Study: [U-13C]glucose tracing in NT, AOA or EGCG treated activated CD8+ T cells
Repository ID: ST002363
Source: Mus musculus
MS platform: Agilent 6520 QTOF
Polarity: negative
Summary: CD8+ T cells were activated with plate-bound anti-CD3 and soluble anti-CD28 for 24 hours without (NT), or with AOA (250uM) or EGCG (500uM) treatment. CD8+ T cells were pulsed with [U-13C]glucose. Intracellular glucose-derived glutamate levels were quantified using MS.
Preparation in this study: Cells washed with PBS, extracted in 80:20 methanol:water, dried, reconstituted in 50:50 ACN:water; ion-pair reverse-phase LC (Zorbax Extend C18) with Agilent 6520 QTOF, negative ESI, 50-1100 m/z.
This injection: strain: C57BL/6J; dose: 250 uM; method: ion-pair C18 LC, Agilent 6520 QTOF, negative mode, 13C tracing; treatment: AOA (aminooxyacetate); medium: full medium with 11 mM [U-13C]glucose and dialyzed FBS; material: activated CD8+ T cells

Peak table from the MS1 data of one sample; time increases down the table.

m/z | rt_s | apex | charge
477.012 | 427 | 1.3e3 | -
210.963 | 427 | 1.2e3 | -
341.108 | 427 | 1.2e3 | -
273.986 | 428 | 1.3e3 | -
252.003 | 428 | 2.1e3 | -
69.068 | 428 | 1.3e3 | -
252.063 | 428 | 1.3e3 | -
232.944 | 429 | 1.7e3 | -
216.927 | 429 | 4.6e3 | -
174.948 | 429 | 1.2e3 | -
198.917 | 429 | 1.9e3 | -
254.924 | 429 | 1.2e3 | -
314.904 | 429 | 1.9e3 | -
336.885 | 429 | 1.8e3 | -
154.928 | 430 | 2.4e3 | -
352.058 | 430 | 1.4e3 | -
69.069 | 431 | 1.4e3 | -
412.038 | 431 | 2.3e3 | -
350.029 | 431 | 1.2e3 | -
360.069 | 432 | 1.4e3 | -
337.017 | 432 | 2.1e3 | -
360.066 | 432 | 1.6e3 | -
315.035 | 432 | 4.3e3 | -
451.087 | 432 | 3.9e3 | -
382.121 | 432 | 2.3e3 | -
306.076 | 432 | 1.2e3 | -
285.045 | 432 | 2.7e3 | -
454.096 | 432 | 2.6e3 | -
432.114 | 432 | 2.5e3 | -
529.118 | 432 | 2.3e3 | -
272.006 | 432 | 1.7e3 | -
385.132 | 432 | 1.3e3 | -
429.104 | 433 | 2.9e3 | -
291.075 | 433 | 2.5e3 | -
612.170 | 433 | 1.7e3 | -
528.189 | 433 | 1.3e3 | -
475.145 | 433 | 2.8e3 | -
495.091 | 433 | 2.8e3 | 1
615.179 | 433 | 1.5e3 | -
400.124 | 433 | 4.0e3 | 1
313.134 | 434 | 4.2e3 | -
234.028 | 434 | 4.0e3 | -
420.156 | 434 | 1.3e3 | -
700.136 | 434 | 1.2e3 | -
594.196 | 434 | 3.0e3 | -
296.051 | 434 | 2.5e3 | -
535.121 | 434 | 1.6e3 | 1
646.167 | 434 | 3.4e3 | 1
616.176 | 434 | 1.4e3 | 1
220.032 | 435 | 4.3e3 | -
744.143 | 435 | 1.3e3 | -
777.260 | 435 | 1.2e3 | 1
531.089 | 435 | 2.0e3 | 1
501.101 | 435 | 1.5e3 | -
829.233 | 435 | 1.3e3 | 1
583.056 | 435 | 1.7e3 | -
957.969 | 436 | 3.3e3 | -
348.022 | 436 | 1.4e3 | -
317.057 | 436 | 1.2e3 | -
102.956 | 436 | 1.7e3 | -
281.035 | 437 | 2.1e3 | -
399.993 | 437 | 1.5e3 | -
956.976 | 438 | 2.1e3 | -
260.088 | 438 | 1.4e3 | -
239.034 | 438 | 3.5e3 | -
154.928 | 439 | 1.7e3 | -
216.927 | 440 | 2.8e3 | -
278.036 | 441 | 1.4e3 | -
389.125 | 441 | 2.7e3 | -
134.865 | 441 | 1.5e3 | -
193.059 | 441 | 2.5e3 | -
180.058 | 441 | 1.7e3 | -
377.085 | 441 | 2.0e3 | -
359.119 | 441 | 1.9e3 | -
276.084 | 441 | 1.6e3 | -
223.050 | 441 | 1.4e3 | -
357.948 | 441 | 1.3e3 | -
220.039 | 441 | 1.2e3 | -
221.052 | 442 | 4.3e3 | -
132.030 | 442 | 3.9e3 | -
367.102 | 442 | 3.2e3 | -
146.046 | 442 | 2.0e3 | -
194.029 | 442 | 1.4e3 | -
323.077 | 442 | 4.6e3 | -
195.033 | 442 | 2.7e3 | -
482.126 | 442 | 1.5e3 | -
314.118 | 442 | 1.4e3 | -
591.247 | 442 | 2.0e3 | -
219.977 | 442 | 1.7e3 | -
444.031 | 442 | 1.6e3 | -
134.037 | 442 | 1.3e3 | -
494.167 | 443 | 2.9e3 | -
400.992 | 443 | 2.4e3 | -
354.061 | 443 | 2.1e3 | -
196.035 | 443 | 1.5e3 | -
618.132 | 443 | 1.3e3 | 1
899.210 | 444 | 1.3e3 | 1
226.981 | 444 | 1.2e3 | -
603.085 | 444 | 1.2e3 | -
598.135 | 444 | 2.7e3 | -
